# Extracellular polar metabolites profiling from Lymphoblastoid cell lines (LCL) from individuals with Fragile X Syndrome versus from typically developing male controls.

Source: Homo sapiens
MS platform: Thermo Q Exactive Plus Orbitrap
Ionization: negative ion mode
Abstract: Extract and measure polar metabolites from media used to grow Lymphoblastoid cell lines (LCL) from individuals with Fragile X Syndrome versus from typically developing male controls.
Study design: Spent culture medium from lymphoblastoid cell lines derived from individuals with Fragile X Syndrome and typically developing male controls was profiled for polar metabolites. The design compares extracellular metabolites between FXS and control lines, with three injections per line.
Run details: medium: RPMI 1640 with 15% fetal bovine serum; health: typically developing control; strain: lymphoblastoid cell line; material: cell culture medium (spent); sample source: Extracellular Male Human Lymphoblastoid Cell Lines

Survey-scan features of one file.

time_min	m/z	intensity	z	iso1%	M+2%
1.04	201.041	5.5e4	-	-	-
1.04	192.088	5.2e4	-	-	-
1.04	112.998	5.1e4	-	-	-
1.04	134.059	5.1e4	-	-	-
1.06	174.030	5.0e4	-	-	-
1.13	108.933	5.6e4	-	-	-
1.16	80.010	6.8e4	-	-	-
1.18	228.931	1.0e5	-	-	-
1.18	136.998	8.4e4	-	-	-
1.18	186.067	6.0e4	-	-	-
1.18	143.915	5.7e4	-	-	-
1.21	237.089	2.7e5	-	-	-
1.21	178.073	1.1e5	-	-	-
1.21	106.043	1.1e5	-	-	-
1.21	149.082	9.3e4	-	-	-
1.21	176.093	9.1e4	-	-	-
1.21	282.111	9.1e4	-	-	-
1.21	197.057	8.9e4	-	-	-
1.21	195.067	8.7e4	-	-	-
1.21	220.083	8.3e4	-	-	-
1.21	141.020	7.9e4	-	-	-
1.21	92.013	7.8e4	-	-	-
1.21	129.045	7.6e4	-	-	-
1.21	217.084	7.6e4	-	-	-
1.21	164.065	7.5e4	-	-	-
1.21	139.061	7.0e4	-	-	-
1.21	206.068	7.0e4	-	-	-
1.21	152.082	6.9e4	-	-	-
1.21	188.082	6.8e4	-	-	-
1.21	192.077	6.6e4	-	-	-
1.21	96.044	6.2e4	-	-	-
1.21	258.100	6.2e4	-	-	-
1.21	254.105	6.1e4	-	-	-
1.21	147.075	5.9e4	-	-	-
1.21	168.077	5.7e4	-	-	-
1.21	93.019	5.6e4	-	-	-
1.21	256.095	5.4e4	-	-	-
1.21	245.116	5.3e4	-	-	-
1.21	245.079	5.2e4	-	-	-
1.21	285.111	5.2e4	-	-	-
1.21	190.081	5.1e4	-	-	-
1.21	228.100	5.1e4	-	-	-
1.21	173.057	4.9e4	-	-	-
1.21	308.126	4.8e4	-	-	-
1.23	121.028	2.0e5	-	-	-
1.25	76.987	5.7e4	-	-	-
1.25	163.025	5.4e4	-	-	-
1.28	117.020	2.7e5	-	-	-
1.28	106.043	1.1e5	-	-	-
1.28	136.998	9.9e4	-	-	-
1.28	181.051	8.9e4	-	-	-
1.28	199.081	8.5e4	-	-	-
1.28	215.068	8.2e4	-	-	-
1.28	100.998	7.9e4	-	-	-
1.28	119.048	7.3e4	-	-	-
1.28	124.014	7.1e4	-	-	-
1.28	149.071	7.0e4	-	-	-
1.28	216.052	7.0e4	-	-	-
1.28	176.065	6.9e4	-	-	-
1.28	141.029	6.8e4	-	-	-
1.28	107.060	6.8e4	-	-	-
1.28	139.014	6.7e4	-	-	-
1.28	171.030	6.5e4	-	-	-
1.28	72.992	5.8e4	-	-	-
1.28	198.041	5.8e4	-	-	-
1.28	110.071	5.6e4	-	-	-
1.28	175.098	5.5e4	-	-	-
1.28	174.030	5.4e4	-	-	-
1.28	205.109	5.3e4	-	-	-
1.28	208.062	5.3e4	-	-	-
1.28	93.027	5.2e4	-	-	-
1.28	179.093	4.9e4	-	-	-
1.35	131.060	8.2e4	-	-	-
1.38	206.068	5.1e4	-	-	-
1.38	134.059	4.8e4	-	-	-
1.38	162.892	4.8e4	-	-	-
1.40	102.055	4.7e4	-	-	-
1.42	106.036	7.8e4	-	-	-
1.42	215.057	7.1e4	-	-	-
1.42	188.082	5.3e4	-	-	-
1.42	164.115	4.8e4	-	-	-
1.45	106.043	1.0e5	-	-	-
1.45	141.066	8.1e4	-	-	-
1.45	126.018	7.7e4	-	-	-
1.45	170.071	6.9e4	-	-	-
1.45	199.098	6.2e4	-	-	-
1.45	155.045	5.5e4	-	-	-
1.45	145.014	5.0e4	-	-	-
1.47	189.041	9.1e4	-	-	-
1.47	109.003	6.6e4	-	-	-
1.47	176.093	5.6e4	-	-	-
1.47	141.029	5.5e4	-	-	-
1.47	175.025	5.5e4	-	-	-
1.47	138.019	5.2e4	-	-	-
1.47	192.077	5.1e4	-	-	-
1.50	76.987	6.1e4	-	-	-
1.52	101.023	5.7e4	-	-	-
1.59	168.041	5.2e4	-	-	-
1.59	72.992	4.9e4	-	-	-
1.62	215.057	4.8e4	-	-	-
1.64	195.067	5.7e4	-	-	-
1.67	106.043	8.9e4	-	-	-
1.67	134.059	5.9e4	-	-	-
1.69	136.998	9.7e4	-	-	-
1.72	92.994	5.6e4	-	-	-
1.72	115.919	5.0e4	-	-	-
1.74	112.014	5.3e4	-	-	-
1.76	117.020	2.2e5	-	-	-
1.76	137.046	1.2e5	-	-	-
1.76	84.019	8.0e4	-	-	-
1.76	116.034	6.6e4	-	-	-
1.76	137.071	6.4e4	-	-	-
1.76	155.045	5.9e4	-	-	-
1.76	72.992	5.5e4	-	-	-
1.76	72.008	4.8e4	-	-	-
1.76	174.086	4.8e4	-	-	-
1.76	176.065	4.7e4	-	-	-
1.79	115.014	1.1e5	-	-	-
1.79	106.036	9.1e4	-	-	-
1.79	190.061	7.9e4	-	-	-
1.79	76.987	7.4e4	-	-	-
1.79	126.018	6.9e4	-	-	-
1.79	168.077	6.5e4	-	-	-
1.79	164.057	6.4e4	-	-	-
1.79	96.044	6.3e4	-	-	-
1.79	119.048	6.1e4	-	-	-
1.79	99.055	6.0e4	-	-	-
1.79	139.061	5.5e4	-	-	-
1.79	151.070	5.4e4	-	-	-
1.79	199.081	5.3e4	-	-	-
1.81	112.050	5.8e4	-	-	-
1.82	287.143	4.4e5	2	23	-
1.84	272.120	3.9e5	-	-	-
1.84	280.135	3.4e5	-	-	-
1.84	121.028	1.6e5	-	-	-
1.84	195.905	7.6e4	-	-	-
1.84	258.122	7.5e4	-	-	-
1.84	109.003	6.2e4	-	-	-
1.84	332.676	5.9e4	-	-	-
1.84	123.044	4.9e4	-	-	-
1.84	274.125	3.6e5	2	35	-
1.86	266.120	2.4e5	2	29	-
1.86	222.093	6.6e4	-	-	-
1.86	236.109	6.4e4	-	-	-
1.87	547.262	1.1e5	1	30	-
1.87	332.174	8.7e4	-	-	-
1.87	280.117	6.6e4	-	-	-
1.88	194.905	4.1e5	-	-	-
1.88	272.621	9.7e4	-	-	-
1.88	280.637	9.0e4	-	-	-
1.88	239.148	8.8e4	-	-	-
1.88	258.104	8.7e4	-	-	-
1.88	421.227	7.3e4	-	-	-
1.89	465.289	1.8e5	1	30	-
1.89	467.305	1.2e5	1	26	-
1.89	260.109	5.2e4	-	-	-
1.89	573.208	5.0e4	1	35	-
1.89	569.244	5.0e4	-	-	-
1.91	281.125	2.1e5	2	27	-
1.91	225.133	1.7e5	2	21	-
1.91	161.913	1.5e5	-	-	-
1.91	417.211	1.1e5	1	32	-
1.91	279.164	1.0e5	-	-	-
1.91	307.195	6.4e4	-	-	-
1.91	337.205	5.3e4	-	-	-
1.91	353.216	4.7e4	-	-	-
1.91	245.895	5.9e4	-	-	-
1.91	381.231	5.8e4	-	-	-
1.91	437.258	4.9e4	-	-	-
1.93	243.899	1.8e5	-	-	-
1.93	250.145	7.2e4	-	-	-
1.93	314.246	6.9e4	-	-	-
1.93	267.109	6.3e4	-	-	-
1.93	228.100	5.1e4	-	-	-
1.93	351.221	4.9e4	-	-	-
1.94	309.280	2.8e5	1	24	-
1.94	295.264	1.8e5	1	30	-
1.94	309.174	1.7e5	-	-	-
1.94	353.200	1.0e5	-	-	-
1.94	232.084	9.7e4	-	-	-
1.94	269.116	9.4e4	-	-	-
1.94	262.095	8.7e4	-	-	-
1.94	268.095	6.9e4	-	-	-
1.94	323.169	6.2e4	-	-	-
1.94	253.121	6.0e4	-	-	-
1.94	463.226	4.9e4	-	-	-
1.96	307.264	3.4e5	1	29	-
1.96	333.280	1.1e5	-	-	-
1.96	293.249	1.0e5	-	-	-
1.96	174.041	8.4e4	-	-	-
1.96	184.960	8.0e4	-	-	-
1.96	97.057	7.9e4	-	-	-
1.96	347.259	7.9e4	-	-	-
1.96	357.280	7.5e4	-	-	-
1.96	80.010	6.8e4	-	-	-
1.96	341.196	6.8e4	-	-	-
1.96	419.257	6.1e4	-	-	-
1.96	108.044	5.6e4	-	-	-
1.96	152.082	4.7e4	-	-	-
1.96	321.244	7.8e4	-	-	-
